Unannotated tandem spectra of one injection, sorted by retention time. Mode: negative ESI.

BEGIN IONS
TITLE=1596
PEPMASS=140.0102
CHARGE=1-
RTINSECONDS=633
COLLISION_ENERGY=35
140.0100 8
78.9575 100
74.9922 11
END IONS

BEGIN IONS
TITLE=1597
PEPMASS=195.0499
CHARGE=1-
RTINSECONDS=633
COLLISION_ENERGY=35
115.0206 4
114.0172 7
96.9585 100
END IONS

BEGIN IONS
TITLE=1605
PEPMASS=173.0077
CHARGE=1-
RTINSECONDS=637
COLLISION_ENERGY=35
154.9586 6
154.9460 17
129.0177 16
112.0105 4
111.0072 20
86.0313 15
85.0279 100
END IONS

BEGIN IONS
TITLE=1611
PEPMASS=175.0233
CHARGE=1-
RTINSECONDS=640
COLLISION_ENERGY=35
156.9255 13
131.0245 11
130.0211 11
115.0020 9
113.0139 18
112.0106 12
88.0380 3
87.0347 53
87.0072 5
86.0313 100
85.0279 5
78.9575 58
END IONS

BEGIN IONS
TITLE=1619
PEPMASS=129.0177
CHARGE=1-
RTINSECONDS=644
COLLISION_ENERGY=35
129.0175 9
86.0313 22
85.0279 100
68.9942 55
58.9924 64
END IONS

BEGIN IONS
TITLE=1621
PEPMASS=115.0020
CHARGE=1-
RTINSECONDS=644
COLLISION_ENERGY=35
115.0020 5
102.9760 4
71.0487 11
71.0123 100
68.9942 9
END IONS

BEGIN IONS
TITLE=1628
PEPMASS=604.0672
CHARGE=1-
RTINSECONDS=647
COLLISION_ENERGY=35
544.8267 14
158.9242 32
150.0406 15
100.0538 13
80.0084 10
78.9575 100
56.0017 10
END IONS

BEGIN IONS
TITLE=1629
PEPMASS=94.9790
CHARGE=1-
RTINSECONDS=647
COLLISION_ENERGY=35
94.9790 62
76.9684 100
END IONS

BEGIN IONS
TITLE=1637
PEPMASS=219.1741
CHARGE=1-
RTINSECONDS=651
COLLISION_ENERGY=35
219.2682 1
219.2446 1
219.2195 1
219.1742 100
219.0926 1
END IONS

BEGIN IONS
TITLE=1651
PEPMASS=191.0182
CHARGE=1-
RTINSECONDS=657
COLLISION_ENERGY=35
191.0182 7
129.0177 6
112.0106 22
111.0072 100
88.0105 6
87.0072 47
86.0313 4
85.0279 31
END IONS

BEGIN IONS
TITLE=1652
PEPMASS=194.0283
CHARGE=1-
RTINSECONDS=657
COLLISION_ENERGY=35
194.0285 11
132.0276 6
131.0244 5
115.0204 8
114.0173 100
113.0139 77
112.0107 3
96.9680 10
90.0176 6
89.0139 32
88.0380 9
88.0106 39
87.0347 39
87.0072 7
86.0312 7
59.0398 4
END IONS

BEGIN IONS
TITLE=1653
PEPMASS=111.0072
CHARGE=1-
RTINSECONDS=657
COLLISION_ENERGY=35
111.0072 100
83.0121 8
78.9573 6
78.0213 7
67.0174 23
END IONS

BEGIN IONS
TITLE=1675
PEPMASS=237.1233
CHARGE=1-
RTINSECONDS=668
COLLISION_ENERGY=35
237.1234 100
218.9101 6
200.8986 2
193.1333 16
166.0527 18
159.8924 5
148.8221 2
131.0810 4
102.0094 2
88.0582 2
78.9574 7
61.9868 7
END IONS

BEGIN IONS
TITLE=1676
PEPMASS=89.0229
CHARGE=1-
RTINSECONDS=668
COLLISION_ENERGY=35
89.0228 100
73.0098 4
71.0121 5
60.9915 5
END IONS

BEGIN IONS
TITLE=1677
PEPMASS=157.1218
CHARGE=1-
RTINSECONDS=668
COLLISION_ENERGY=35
157.1219 90
134.9707 4
113.0591 11
90.9697 100
78.9575 4
74.9921 9
END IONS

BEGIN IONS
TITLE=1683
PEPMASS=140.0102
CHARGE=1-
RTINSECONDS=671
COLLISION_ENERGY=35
140.0101 7
122.9052 4
78.9575 100
74.9922 45
END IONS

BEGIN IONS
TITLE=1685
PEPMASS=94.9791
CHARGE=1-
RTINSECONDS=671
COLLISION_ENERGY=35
94.9790 64
76.9684 100
END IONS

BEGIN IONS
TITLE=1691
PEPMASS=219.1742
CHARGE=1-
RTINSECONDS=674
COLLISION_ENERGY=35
219.1742 100
78.9577 1
END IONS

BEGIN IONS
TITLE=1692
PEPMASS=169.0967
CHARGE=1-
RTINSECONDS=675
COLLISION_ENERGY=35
169.0965 100
125.0956 15
97.0086 6
96.9678 34
89.0193 6
79.0003 6
78.9574 47
END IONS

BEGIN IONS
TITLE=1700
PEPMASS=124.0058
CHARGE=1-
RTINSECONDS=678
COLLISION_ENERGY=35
124.0058 100
79.9558 53
END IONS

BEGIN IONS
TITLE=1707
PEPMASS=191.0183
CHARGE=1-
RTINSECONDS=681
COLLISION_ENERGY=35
191.0182 6
173.0076 4
154.9969 5
129.0176 9
117.0176 6
112.0106 15
111.0072 100
88.0105 4
87.0072 49
86.0313 5
85.0279 34
73.0279 4
72.9916 4
57.0331 3
END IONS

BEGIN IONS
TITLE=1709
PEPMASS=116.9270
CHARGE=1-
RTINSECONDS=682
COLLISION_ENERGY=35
116.9269 100
99.9242 17
99.0072 1
74.9922 5
73.0280 14
72.9681 8
60.9916 20
59.0124 1
END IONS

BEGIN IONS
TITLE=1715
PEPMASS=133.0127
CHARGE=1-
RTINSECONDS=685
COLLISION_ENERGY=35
133.0127 39
116.0053 14
115.0022 100
97.0169 6
90.9696 29
89.0225 8
88.9873 5
81.0756 5
77.9508 5
72.0156 7
71.0123 48
END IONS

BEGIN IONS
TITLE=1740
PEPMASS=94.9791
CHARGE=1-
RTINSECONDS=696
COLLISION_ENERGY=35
94.9790 64
76.9685 100
END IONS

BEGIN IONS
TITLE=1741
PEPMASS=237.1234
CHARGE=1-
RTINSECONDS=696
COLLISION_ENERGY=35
237.1233 100
229.7882 2
218.9084 6
193.1333 9
166.0526 22
159.8923 6
159.0007 2
158.8914 3
122.1069 2
120.9950 6
115.0021 5
78.9574 7
61.9867 7
56.0666 2
END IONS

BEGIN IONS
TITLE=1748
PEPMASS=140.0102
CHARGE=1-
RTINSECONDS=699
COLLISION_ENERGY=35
140.0102 9
122.9048 3
78.9575 100
74.9922 66
73.0280 5
END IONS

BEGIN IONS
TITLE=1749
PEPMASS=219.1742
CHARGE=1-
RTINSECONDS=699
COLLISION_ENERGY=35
219.2637 1
219.2156 1
219.2115 1
219.1743 100
219.1498 1
219.1400 1
219.1282 1
219.0962 1
END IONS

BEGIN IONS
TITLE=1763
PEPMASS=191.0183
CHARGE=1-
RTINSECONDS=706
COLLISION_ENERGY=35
191.0182 7
129.0175 8
112.0105 18
111.0072 100
88.0105 5
87.0072 65
86.0311 5
85.0279 32
57.0331 4
END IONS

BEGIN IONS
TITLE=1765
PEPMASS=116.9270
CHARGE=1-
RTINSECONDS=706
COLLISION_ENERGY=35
116.9269 100
99.9242 18
73.0278 2
72.9682 1
60.9916 2
END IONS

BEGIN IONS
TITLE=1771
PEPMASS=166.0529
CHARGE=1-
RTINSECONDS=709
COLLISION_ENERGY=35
166.0527 100
140.9765 3
122.9659 5
80.9636 3
79.9557 34
68.9942 13
60.9916 1
END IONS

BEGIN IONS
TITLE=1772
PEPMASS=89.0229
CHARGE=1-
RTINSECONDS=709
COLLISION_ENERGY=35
89.0228 100
87.0067 3
71.0123 4
65.9029 2
60.9917 3
END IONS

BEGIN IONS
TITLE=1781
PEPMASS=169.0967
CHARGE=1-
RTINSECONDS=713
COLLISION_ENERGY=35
169.0969 100
152.1069 7
150.9377 6
125.0953 9
96.9681 12
78.9575 25
71.0124 7
END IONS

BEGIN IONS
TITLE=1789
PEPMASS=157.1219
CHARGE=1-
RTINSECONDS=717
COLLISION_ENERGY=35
157.1218 65
138.9089 4
134.9713 4
116.9271 7
113.0598 6
90.9698 100
74.9923 8
END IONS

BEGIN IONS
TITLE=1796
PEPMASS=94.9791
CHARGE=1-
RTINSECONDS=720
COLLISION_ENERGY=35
94.9790 62
76.9684 100
END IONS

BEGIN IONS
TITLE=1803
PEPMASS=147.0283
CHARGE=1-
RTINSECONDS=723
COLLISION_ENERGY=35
147.0282 100
129.0177 54
93.0714 24
87.0071 65
85.0277 49
75.0070 28
59.0125 18
57.0328 23
END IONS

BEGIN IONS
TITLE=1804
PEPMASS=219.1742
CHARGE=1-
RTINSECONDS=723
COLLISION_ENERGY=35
219.1743 100
78.9574 1
END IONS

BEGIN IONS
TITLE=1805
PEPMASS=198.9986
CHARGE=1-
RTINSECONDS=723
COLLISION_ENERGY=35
176.9400 5
146.9861 11
128.9952 100
68.9942 23
58.9924 23
END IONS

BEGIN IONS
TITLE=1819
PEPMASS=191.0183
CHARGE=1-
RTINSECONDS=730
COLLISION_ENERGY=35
191.0186 5
129.0177 7
112.0106 16
111.0072 100
101.0229 3
88.0107 5
87.0072 80
86.0313 4
85.0279 31
71.0123 4
57.0331 5
END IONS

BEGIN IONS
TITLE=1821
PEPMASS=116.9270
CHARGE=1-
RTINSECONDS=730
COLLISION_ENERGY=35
116.9269 100
100.9244 1
99.9242 18
73.0278 1
72.9682 1
60.9916 2
END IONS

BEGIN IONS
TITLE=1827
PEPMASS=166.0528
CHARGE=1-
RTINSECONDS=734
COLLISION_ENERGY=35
166.0528 100
140.9765 3
122.9658 4
80.9636 3
79.9557 35
68.9942 13
60.9915 2
END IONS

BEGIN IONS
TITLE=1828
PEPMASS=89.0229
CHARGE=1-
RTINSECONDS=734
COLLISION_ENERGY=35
89.0229 100
73.0099 6
72.9913 3
71.9030 3
64.0179 2
END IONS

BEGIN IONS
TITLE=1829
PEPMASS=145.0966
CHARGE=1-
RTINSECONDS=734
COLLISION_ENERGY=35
145.0967 100
134.1040 1
127.0487 1
102.0545 2
101.9226 1
101.0592 2
100.9840 2
100.9242 3
83.0486 2
74.0232 1
60.9916 2
59.0125 1
56.9943 11
END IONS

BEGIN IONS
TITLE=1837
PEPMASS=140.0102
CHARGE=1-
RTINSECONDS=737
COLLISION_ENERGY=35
140.0102 9
113.9335 6
78.9575 100
74.9922 86
73.0280 5
56.9942 3
END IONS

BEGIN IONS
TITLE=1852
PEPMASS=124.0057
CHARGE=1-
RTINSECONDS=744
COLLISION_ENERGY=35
124.0057 100
86.9509 16
79.9558 31
END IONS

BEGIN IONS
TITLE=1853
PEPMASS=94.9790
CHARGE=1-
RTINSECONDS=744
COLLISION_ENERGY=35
94.9790 66
76.9684 100
END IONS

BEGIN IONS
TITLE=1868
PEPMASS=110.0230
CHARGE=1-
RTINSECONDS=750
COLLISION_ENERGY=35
91.2412 56
88.0167 14
83.0124 27
70.6571 13
67.0173 100
66.7261 15
59.2381 14
END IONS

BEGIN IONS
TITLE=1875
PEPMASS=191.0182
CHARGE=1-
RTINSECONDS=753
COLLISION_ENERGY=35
191.0182 7
129.0179 9
112.0104 20
111.0072 100
88.0105 6
87.0072 51
86.0313 5
85.0279 33
57.0331 3
END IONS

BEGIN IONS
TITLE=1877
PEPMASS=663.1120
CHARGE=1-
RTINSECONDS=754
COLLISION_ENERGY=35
342.0429 32
324.0299 3
262.0326 3
238.0330 100
220.0213 7
213.0002 6
194.0420 55
192.0264 9
168.0262 31
166.0470 17
111.0072 10
110.0231 5
END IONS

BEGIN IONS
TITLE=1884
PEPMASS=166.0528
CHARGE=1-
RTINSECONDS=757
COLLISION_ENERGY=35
166.0528 100
80.9635 3
79.9558 34
68.9942 18
END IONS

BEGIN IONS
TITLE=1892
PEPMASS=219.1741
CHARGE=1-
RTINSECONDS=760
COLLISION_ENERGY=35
219.1743 100
215.0346 1
END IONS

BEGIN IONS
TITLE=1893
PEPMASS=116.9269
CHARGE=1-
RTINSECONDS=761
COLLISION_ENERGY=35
116.9269 100
100.9244 1
99.9241 17
74.9922 1
73.0280 4
72.9680 2
60.9916 5
END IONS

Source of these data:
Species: Mus musculus
Mass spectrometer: Thermo Q Exactive Orbitrap
Material: fetal brain
Time: embryonic day 15
Genotype: wild type dam
Health: normal pregnancy (euglycemic)
Treatment: 13C-glucose infusion of dam for 3 hours
Sample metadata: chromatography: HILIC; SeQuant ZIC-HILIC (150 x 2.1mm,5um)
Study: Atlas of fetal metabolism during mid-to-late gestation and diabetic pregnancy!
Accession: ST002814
